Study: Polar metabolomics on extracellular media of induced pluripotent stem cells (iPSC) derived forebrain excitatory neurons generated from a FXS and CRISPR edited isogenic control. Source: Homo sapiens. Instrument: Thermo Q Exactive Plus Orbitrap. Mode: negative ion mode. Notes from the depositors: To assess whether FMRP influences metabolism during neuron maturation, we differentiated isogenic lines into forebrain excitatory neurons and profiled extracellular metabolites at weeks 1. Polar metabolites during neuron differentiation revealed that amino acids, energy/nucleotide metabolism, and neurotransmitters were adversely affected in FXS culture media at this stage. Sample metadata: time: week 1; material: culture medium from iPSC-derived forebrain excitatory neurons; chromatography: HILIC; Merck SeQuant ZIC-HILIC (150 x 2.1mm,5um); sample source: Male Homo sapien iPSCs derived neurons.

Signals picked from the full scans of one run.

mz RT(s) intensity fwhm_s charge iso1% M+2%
247.987 407 3.0e4 11 - - -
146.965 409 2.3e5 39 - - -
117.019 409 1.9e5 7 - - -
155.035 409 1.5e5 6 - - -
94.003 409 1.3e5 11 - - -
199.062 409 1.2e5 7 - - -
180.076 409 1.2e5 10 - - -
203.013 409 1.1e5 24 - - -
143.035 409 9.8e4 10 - - -
167.057 409 9.5e4 56 - - -
232.084 409 9.0e4 7 - - -
185.046 409 8.9e4 6 - - -
142.040 409 8.4e4 6 - - -
158.054 409 7.8e4 10 - - -
176.057 409 7.8e4 19 - - -
154.048 409 6.0e4 16 - - -
344.042 409 5.9e4 11 - - -
219.098 409 5.8e4 10 - - -
226.109 409 5.8e4 26 - - -
219.088 409 5.6e4 6 - - -
173.957 409 4.7e4 6 - - -
96.044 409 4.5e4 7 - - -
115.003 409 4.5e4 14 - - -
280.095 409 3.9e4 4 - - -
253.121 409 3.9e4 10 - - -
294.111 409 3.9e4 7 - - -
106.048 409 3.8e4 6 - - -
215.104 409 3.6e4 6 - - -
402.085 409 3.4e4 13 - - -
95.060 409 3.1e4 6 - - -
298.106 409 3.0e4 4 - - -
291.094 409 3.2e4 9 - - -
168.033 410 2.3e5 17 - - -
114.048 410 1.7e5 11 - - -
341.108 410 1.6e5 16 - - -
118.050 410 1.0e5 43 - - -
180.033 410 8.0e4 14 - - -
128.009 410 7.9e4 11 - - -
211.097 410 6.2e4 9 - - -
244.120 410 5.9e4 27 1 7 -
192.088 410 5.2e4 11 - - -
205.028 410 4.8e4 6 - - -
308.013 410 4.8e4 13 - - -
317.100 410 3.9e4 4 - - -
235.134 410 3.2e4 14 - - -
283.096 410 3.1e4 6 - - -
223.109 410 3.0e4 10 - - -
267.066 411 2.4e5 19 1 11 3
95.979 411 1.8e5 79 - - -
317.112 411 1.1e5 11 1 24 -
221.154 411 8.8e4 36 - - -
140.985 411 8.2e4 40 - - -
170.081 411 6.9e4 10 - - -
223.039 411 6.8e4 9 - - -
116.034 411 6.5e4 6 - - -
130.050 411 6.2e4 19 - - -
166.017 411 6.0e4 31 - - -
269.099 411 5.6e4 13 - - -
339.094 411 4.5e4 16 - - -
253.050 411 4.0e4 11 - - -
236.125 411 3.8e4 30 - - -
333.077 412 4.2e4 16 - - -
427.087 412 3.7e4 19 1 19 -
138.022 413 1.1e5 11 - - -
242.041 413 1.1e5 27 - - -
96.976 413 1.0e5 100 - - -
132.029 413 1.0e5 14 - - -
103.998 413 9.1e4 31 - - -
172.046 413 7.8e4 20 - - -
238.109 413 7.4e4 26 - - -
207.088 413 5.7e4 9 - - -
227.068 413 5.3e4 4 - - -
285.039 413 4.7e4 10 - - -
228.205 413 4.5e4 6 - - -
181.063 413 3.5e4 6 - - -
225.077 413 3.4e4 4 - - -
236.078 413 3.3e4 4 - - -
508.163 413 4.2e4 9 1 35 -
105.018 414 2.6e5 13 - - -
216.089 414 2.1e5 6 - - -
99.019 414 1.8e5 82 - - -
132.039 414 7.7e4 10 - - -
294.179 414 6.7e4 16 - - -
150.055 414 6.2e4 16 - - -
236.105 414 5.4e4 23 - - -
112.050 414 4.5e4 6 - - -
79.956 414 4.4e4 6 - - -
226.084 414 4.3e4 4 - - -
468.095 414 4.2e4 4 - - -
256.084 414 4.1e4 4 - - -
392.158 414 3.8e4 19 - - -
283.131 414 3.6e4 4 - - -
221.067 414 3.4e4 11 - - -
233.154 414 3.3e4 7 - - -
608.162 414 3.2e4 13 1 30 -
241.072 414 3.1e4 4 - - -
384.126 415 2.2e5 10 1 12 -
114.094 416 2.6e5 13 - - -
354.032 416 2.0e5 14 1 12 -
114.018 416 1.8e5 7 - - -
